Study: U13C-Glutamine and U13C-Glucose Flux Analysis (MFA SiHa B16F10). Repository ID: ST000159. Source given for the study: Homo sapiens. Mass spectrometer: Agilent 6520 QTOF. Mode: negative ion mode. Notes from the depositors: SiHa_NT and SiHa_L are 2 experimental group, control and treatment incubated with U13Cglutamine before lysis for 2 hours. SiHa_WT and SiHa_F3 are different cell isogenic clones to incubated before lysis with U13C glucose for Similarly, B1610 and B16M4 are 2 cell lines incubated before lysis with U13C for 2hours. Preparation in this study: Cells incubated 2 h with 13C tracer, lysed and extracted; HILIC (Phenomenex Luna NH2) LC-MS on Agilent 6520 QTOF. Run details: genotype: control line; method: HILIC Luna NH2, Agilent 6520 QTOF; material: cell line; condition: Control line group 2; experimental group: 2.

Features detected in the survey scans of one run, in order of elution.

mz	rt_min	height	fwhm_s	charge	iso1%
404.140	3.28	1.3e3	36	-	-
366.028	3.28	1.1e3	55	-	-
120.986	3.30	1.3e3	10	-	-
156.077	3.32	2.5e3	57	-	-
154.061	3.32	1.4e3	5	-	-
798.538	3.32	1.3e3	44	-	-
155.947	3.32	9.9e2	20	-	-
567.201	3.32	9.6e2	17	-	-
220.051	3.33	2.7e3	99	-	-
573.218	3.33	1.1e3	15	-	-
247.042	3.33	1.1e3	14	-	-
368.115	3.35	1.4e3	55	-	-
272.098	3.37	1.0e3	11	-	-
151.060	3.38	1.7e3	41	-	-
305.011	3.38	1.3e3	16	-	-
275.166	3.38	1.1e3	15	-	-
227.034	3.38	9.9e2	7	-	-
281.109	3.40	1.5e3	35	-	-
479.299	3.40	9.5e2	5	-	-
399.116	3.42	1.6e3	65	-	-
350.146	3.42	1.6e3	49	-	-
371.144	3.42	1.2e3	8	-	-
483.120	3.42	1.1e3	45	-	-
288.053	3.43	2.3e3	77	-	-
797.536	3.43	1.8e3	48	-	-
366.110	3.43	1.5e3	21	-	-
345.122	3.43	1.2e3	19	-	-
865.533	3.43	1.1e3	16	-	-
282.037	3.43	1.0e3	33	-	-
283.030	3.45	2.8e3	52	-	-
799.542	3.45	1.2e3	44	1	68
651.457	3.45	1.2e3	16	-	-
652.465	3.45	1.2e3	23	-	-
166.051	3.47	1.0e3	10	-	-
701.550	3.48	1.1e3	17	-	-
376.145	3.50	1.6e3	34	-	-
642.485	3.50	1.5e3	30	1	60
120.987	3.50	1.1e3	31	-	-
222.052	3.50	1.1e3	44	-	-
638.450	3.52	1.6e3	25	1	44
298.074	3.52	1.0e3	14	-	-
771.526	3.53	2.3e3	28	1	77
767.586	3.53	2.3e3	29	1	56
303.230	3.53	1.2e3	4	-	-
718.482	3.53	9.6e2	28	-	-
693.471	3.55	2.4e3	11	1	46
739.528	3.55	2.0e3	45	-	-
738.533	3.55	1.9e3	28	-	-
285.044	3.55	1.4e3	19	-	-
694.486	3.55	1.2e3	15	-	-
513.320	3.57	1.6e3	18	-	-
61.989	3.57	1.2e3	50	-	-
290.062	3.57	1.2e3	9	-	-
177.041	3.57	1.1e3	18	-	-
287.000	3.57	9.6e2	9	-	-
677.476	3.58	2.9e3	17	1	38
195.067	3.58	1.2e3	10	-	-
85.030	3.58	1.0e3	30	-	-
201.024	3.58	9.6e2	17	-	-
768.592	3.60	1.3e3	12	-	-
121.029	3.60	1.1e3	32	-	-
192.067	3.60	9.6e2	27	-	-
737.526	3.62	3.0e3	46	-	-
329.248	3.62	2.5e3	13	-	-
726.514	3.62	1.8e3	36	-	-
734.531	3.62	1.6e3	39	-	-
117.037	3.62	1.4e3	26	-	-
345.127	3.62	1.2e3	18	-	-
679.490	3.63	2.8e3	19	1	51
733.510	3.63	2.4e3	15	-	-
143.105	3.63	1.3e3	15	-	-
703.498	3.63	1.2e3	20	-	-
514.316	3.63	1.1e3	15	-	-
701.554	3.63	1.0e3	10	-	-
407.155	3.65	1.4e3	14	-	-
308.189	3.67	1.8e3	20	-	-
707.490	3.67	1.3e3	16	-	-
463.326	3.67	1.2e3	20	-	-
230.996	3.68	1.6e3	13	-	-
195.070	3.68	1.2e3	10	-	-
707.499	3.68	1.1e3	10	-	-
706.506	3.68	1.1e3	12	-	-
305.244	3.70	1.1e3	21	-	-
311.294	3.72	1.6e3	22	-	-
495.346	3.72	1.5e3	21	-	-
790.542	3.72	1.1e3	27	-	-
789.553	3.72	1.1e3	38	-	-
691.493	3.73	1.6e3	20	-	-
377.226	3.73	1.3e3	9	-	-
642.491	3.73	1.0e3	9	-	-
303.232	3.75	2.8e3	17	1	23
271.228	3.75	1.8e3	26	-	-
729.525	3.75	1.5e3	26	-	-
465.168	3.77	1.8e3	11	-	-
693.496	3.77	1.4e3	10	-	-
730.529	3.77	1.3e3	28	-	-
263.096	3.77	9.7e2	13	-	-
301.216	3.78	1.9e3	15	-	-
263.258	3.78	1.7e3	19	-	-
265.266	3.78	1.2e3	18	-	-
239.068	3.78	1.0e3	8	-	-
467.322	3.80	3.5e3	22	1	32
725.511	3.80	2.8e3	35	-	-
728.520	3.80	1.9e3	37	-	-
465.161	3.80	1.8e3	28	-	-
352.221	3.80	1.2e3	14	-	-
371.141	3.80	1.1e3	7	-	-
694.495	3.80	1.1e3	9	-	-
280.239	3.80	9.5e2	16	-	-
767.573	3.82	1.4e3	5	-	-
228.065	3.82	1.2e3	16	-	-
736.502	3.83	3.5e3	42	-	-
723.506	3.83	3.3e3	55	-	-
267.234	3.83	2.6e3	19	1	22
780.559	3.83	2.6e3	29	-	-
727.518	3.83	2.5e3	34	-	-
261.253	3.83	2.3e3	21	-	-
283.036	3.83	1.8e3	13	-	-
326.033	3.83	1.4e3	33	-	-
468.322	3.83	1.2e3	16	-	-
259.246	3.85	2.2e3	19	-	-
170.079	3.85	1.9e3	40	-	-
839.563	3.85	1.8e3	29	-	-
251.201	3.85	1.6e3	18	-	-
199.078	3.85	1.6e3	46	-	-
817.562	3.85	1.3e3	30	-	-
435.293	3.85	1.2e3	22	-	-
227.028	3.85	1.0e3	14	-	-
731.528	3.87	1.5e3	35	-	-
284.165	3.87	1.3e3	27	-	-
558.211	3.87	1.3e3	64	-	-
479.173	3.87	1.0e3	20	-	-
369.120	3.88	2.4e3	71	-	-
304.052	3.88	2.4e3	58	-	-
239.125	3.88	1.3e3	19	-	-
277.216	3.88	1.2e3	23	-	-
265.262	3.88	9.6e2	7	-	-
312.164	3.90	2.8e3	42	-	-
407.153	3.90	1.8e3	11	-	-
442.320	3.90	1.3e3	19	-	-
732.528	3.90	1.2e3	23	-	-
242.219	3.90	1.2e3	12	-	-
814.546	3.90	9.9e2	44	-	-
841.566	3.92	3.0e3	31	-	-
767.562	3.92	1.5e3	12	1	63
366.106	3.92	1.2e3	16	-	-
694.486	3.92	1.1e3	18	-	-
143.033	3.92	1.1e3	32	-	-
744.505	3.92	1.0e3	14	-	-
483.321	3.92	1.0e3	17	-	-
559.209	3.93	3.2e3	67	-	-
214.096	3.93	3.1e3	46	-	-
249.183	3.93	2.0e3	15	-	-
226.018	3.93	1.3e3	17	-	-
173.959	3.93	1.1e3	15	-	-
483.130	3.93	1.0e3	12	-	-
740.537	3.95	1.6e3	42	-	-
383.173	3.95	1.3e3	23	-	-
209.071	3.95	1.2e3	38	-	-
100.031	3.97	2.8e3	75	-	-
249.185	3.97	2.0e3	13	-	-
482.172	3.97	1.6e3	17	-	-
298.246	3.97	1.5e3	30	-	-
113.024	3.98	2.6e3	72	-	-
376.148	3.98	2.1e3	33	-	-
367.356	3.98	1.2e3	30	-	-
101.025	3.98	1.2e3	58	-	-
499.372	3.98	1.2e3	19	-	-
706.510	4.00	2.5e3	22	-	-
818.626	4.00	1.6e3	12	-	-
735.530	4.00	1.4e3	31	-	-
479.169	4.00	9.8e2	8	-	-
247.169	4.00	9.6e2	26	-	-
371.146	4.02	1.3e3	13	-	-
343.224	4.02	1.1e3	11	-	-
228.067	4.02	9.8e2	21	-	-
366.032	4.02	9.8e2	30	-	-
733.533	4.03	2.3e3	24	-	-
217.036	4.03	2.0e3	27	-	-
131.041	4.03	1.7e3	16	-	-
499.378	4.03	1.3e3	12	-	-
166.060	4.03	1.1e3	37	-	-
299.138	4.05	2.3e3	28	-	-
356.174	4.05	2.2e3	52	-	-
343.164	4.05	1.9e3	42	-	-
447.137	4.05	1.5e3	15	-	-
90.020	4.05	1.3e3	37	-	-
353.049	4.05	1.1e3	15	-	-
553.188	4.05	9.9e2	29	-	-
564.230	4.07	3.0e3	59	-	-
708.522	4.07	1.9e3	26	-	-
226.077	4.07	1.6e3	17	-	-
291.079	4.07	1.5e3	16	-	-
834.659	4.07	1.4e3	36	-	-
573.217	4.07	1.3e3	30	-	-
143.035	4.07	1.3e3	22	-	-
881.520	4.08	3.3e3	22	1	57
277.142	4.08	1.5e3	16	-	-
298.151	4.08	1.2e3	8	-	-
71.015	4.08	1.0e3	52	-	-
855.520	4.08	9.6e2	14	-	-
182.074	4.10	1.5e3	37	-	-
110.045	4.12	2.5e3	44	-	-
213.185	4.12	2.1e3	28	-	-
131.193	4.12	1.1e3	48	-	-
153.032	4.12	1.1e3	41	-	-
202.053	4.12	1.0e3	25	-	-
707.520	4.13	3.3e3	25	-	-
299.255	4.13	1.9e3	10	-	-
270.216	4.13	1.8e3	27	-	-
907.535	4.13	1.4e3	19	1	55
225.185	4.13	1.3e3	27	-	-
157.036	4.15	2.4e3	40	-	-
475.134	4.15	1.3e3	61	-	-
822.558	4.15	1.1e3	16	-	-
186.086	4.17	2.3e3	47	-	-
120.041	4.17	1.7e3	18	-	-
868.563	4.17	1.6e3	28	-	-
383.172	4.17	1.2e3	8	-	-
843.548	4.18	3.2e3	30	-	-
765.534	4.18	2.2e3	12	-	-
156.068	4.18	1.2e3	17	-	-
455.293	4.20	1.1e3	23	-	-
154.062	4.22	3.2e3	39	-	-
844.566	4.23	2.3e3	78	-	-
151.041	4.23	1.6e3	19	-	-
222.049	4.23	1.2e3	38	-	-
284.170	4.23	1.1e3	16	-	-
782.564	4.23	1.0e3	11	-	-
918.587	4.23	9.8e2	21	1	77
897.578	4.25	2.3e3	26	1	84
91.031	4.25	1.3e3	48	-	-
334.145	4.25	1.0e3	16	-	-
810.513	4.27	3.1e3	17	-	-
299.257	4.27	2.6e3	22	-	-
270.150	4.27	1.4e3	25	-	-
136.016	4.27	1.4e3	19	-	-
146.081	4.27	1.2e3	56	-	-
623.412	4.27	1.0e3	19	-	-
872.553	4.28	2.9e3	23	1	79
847.548	4.28	1.6e3	12	-	-
484.240	4.28	1.5e3	39	-	-
275.105	4.28	1.3e3	83	-	-
822.543	4.28	1.3e3	10	-	-
168.065	4.28	1.1e3	29	-	-
895.584	4.30	3.1e3	34	1	80
807.504	4.30	2.8e3	18	1	76
298.148	4.30	1.8e3	23	-	-
311.219	4.30	1.2e3	14	-	-
304.163	4.32	3.5e3	41	-	-
629.435	4.32	1.9e3	22	1	43
811.518	4.32	1.7e3	19	1	67
846.572	4.33	1.3e3	59	-	-
821.533	4.33	1.0e3	24	-	-
781.568	4.35	2.8e3	27	-	-
482.293	4.35	1.4e3	26	-	-
329.145	4.35	1.1e3	14	-	-
917.584	4.37	1.5e3	23	-	-
850.559	4.37	1.4e3	22	1	63
900.584	4.37	1.3e3	16	-	-
152.038	4.37	9.6e2	28	-	-
244.137	4.38	2.0e3	22	-	-
367.068	4.40	2.0e3	16	-	-
293.176	4.42	2.2e3	35	-	-
782.571	4.42	1.4e3	26	1	78
286.107	4.42	1.4e3	43	-	-
848.564	4.42	1.3e3	21	-	-
200.081	4.43	2.1e3	43	-	-
270.152	4.43	1.6e3	18	-	-
691.972	4.45	1.2e3	13	-	-
143.034	4.45	1.0e3	17	-	-
357.153	4.47	1.9e3	20	-	-
213.084	4.48	2.7e3	49	-	-
283.168	4.48	2.4e3	13	-	-
295.136	4.48	1.2e3	25	-	-
121.029	4.50	1.1e3	28	-	-
312.159	4.50	1.1e3	4	-	-
489.374	4.50	9.9e2	12	-	-
600.233	4.52	2.2e3	84	-	-
788.527	4.52	1.9e3	49	-	-
407.157	4.53	2.0e3	17	-	-
484.234	4.55	1.6e3	17	-	-
177.043	4.57	1.1e3	9	-	-
273.104	4.57	1.1e3	25	-	-
354.849	4.57	1.0e3	7	-	-
386.817	4.58	1.5e3	63	-	-
165.040	4.58	1.4e3	17	-	-
283.028	4.58	1.3e3	20	-	-
138.018	4.58	1.2e3	11	-	-
227.094	4.58	1.1e3	9	-	-
389.308	4.60	2.2e3	51	-	-
789.532	4.62	1.1e3	41	-	-
253.213	4.62	1.0e3	23	-	-
290.042	4.63	2.2e3	52	-	-
272.102	4.63	2.2e3	21	-	-
275.108	4.63	1.0e3	20	-	-
312.016	4.63	9.6e2	8	-	-
295.131	4.63	9.6e2	8	-	-
212.077	4.65	2.3e3	38	-	-
352.855	4.65	1.2e3	56	-	-
345.119	4.65	1.1e3	12	-	-
297.244	4.65	9.6e2	24	-	-
470.227	4.67	3.1e3	34	-	-
271.226	4.67	1.9e3	46	-	-
701.588	4.67	9.5e2	49	-	-
240.078	4.68	2.0e3	33	-	-
329.146	4.68	1.2e3	25	-	-
601.235	4.68	1.1e3	48	-	-
850.591	4.70	1.7e3	14	-	-
332.126	4.70	1.0e3	15	-	-
479.175	4.72	1.7e3	63	-	-
329.286	4.72	9.9e2	25	-	-
354.854	4.72	9.5e2	9	-	-
390.812	4.73	1.1e3	41	-	-
845.567	4.75	1.6e3	73	-	-
173.957	4.75	1.3e3	32	-	-
897.620	4.77	1.5e3	32	-	-
848.596	4.77	1.4e3	14	-	-
298.140	4.78	1.2e3	19	-	-
900.625	4.78	1.2e3	12	-	-
812.536	4.78	9.8e2	13	-	-
272.105	4.80	2.4e3	8	-	-
847.607	4.80	2.1e3	34	1	84
156.064	4.80	2.1e3	44	-	-
254.125	4.80	1.3e3	25	-	-
534.486	4.80	1.2e3	23	1	44
901.606	4.80	1.1e3	19	-	-
899.605	4.80	1.1e3	21	-	-
172.142	4.80	1.1e3	32	-	-
312.020	4.80	1.0e3	33	-	-
594.509	4.82	1.5e3	27	1	51
138.020	4.82	1.1e3	37	-	-
840.560	4.83	3.4e3	63	1	62
738.507	4.83	3.0e3	36	-	-
842.572	4.83	2.0e3	113	-	-
849.567	4.83	2.0e3	43	-	-
234.043	4.83	1.9e3	40	-	-
352.155	4.85	1.7e3	10	-	-
898.621	4.85	1.3e3	34	-	-
873.610	4.87	1.6e3	32	-	-
256.237	4.87	1.5e3	23	-	-
304.153	4.87	1.5e3	7	-	-
898.631	4.87	1.5e3	9	-	-
269.215	4.87	1.3e3	10	-	-
282.038	4.87	1.2e3	9	-	-
466.174	4.88	2.0e3	46	-	-
851.603	4.88	1.3e3	12	-	-
350.855	4.88	9.7e2	10	-	-
318.119	4.90	3.5e3	31	-	-
518.225	4.90	2.2e3	9	-	-
220.054	4.90	1.0e3	11	-	-
923.644	4.90	9.9e2	30	-	-
93.035	4.92	2.4e3	54	-	-
272.103	4.92	1.8e3	30	-	-
911.575	4.92	1.3e3	22	-	-
346.143	4.92	1.2e3	13	-	-
152.042	4.93	1.4e3	78	-	-
387.173	4.93	1.3e3	17	-	-
173.118	4.93	1.2e3	21	-	-
319.119	4.95	3.0e3	23	-	-
820.582	4.95	1.6e3	44	-	-
304.145	4.95	1.4e3	10	-	-
190.051	4.95	9.9e2	27	-	-
768.537	4.95	9.6e2	40	-	-
793.561	4.97	3.1e3	43	1	57
739.511	4.97	1.7e3	35	-	-
852.576	4.97	1.2e3	54	1	74
354.854	4.97	1.0e3	30	-	-
871.590	4.98	1.7e3	43	-	-
388.815	4.98	1.6e3	81	-	-
346.138	4.98	1.5e3	23	-	-
876.619	4.98	1.4e3	52	-	-
269.207	4.98	1.2e3	8	-	-
222.030	4.98	1.1e3	11	-	-
349.151	5.00	1.7e3	33	-	-
895.609	5.00	1.5e3	37	-	-
875.594	5.00	1.2e3	38	-	-
185.146	5.00	1.1e3	21	-	-
275.106	5.00	1.1e3	23	-	-
378.143	5.00	1.1e3	26	-	-
283.113	5.00	1.1e3	15	-	-
869.589	5.02	2.9e3	41	-	-
874.609	5.02	1.4e3	38	-	-
377.150	5.02	1.2e3	8	-	-
247.050	5.02	1.0e3	8	-	-
924.645	5.02	9.6e2	43	-	-
792.549	5.03	2.3e3	47	-	-
282.039	5.05	1.6e3	19	-	-
901.594	5.05	1.5e3	16	-	-
896.610	5.05	1.1e3	29	-	-
714.507	5.07	2.3e3	44	-	-
818.565	5.07	1.9e3	46	-	-
352.147	5.07	1.7e3	15	-	-
282.042	5.07	1.5e3	22	-	-
845.590	5.07	1.4e3	60	-	-
391.146	5.07	1.3e3	11	-	-
243.071	5.07	1.2e3	15	-	-
290.103	5.07	9.9e2	6	-	-
352.858	5.07	9.7e2	9	-	-
819.580	5.08	3.3e3	43	-	-
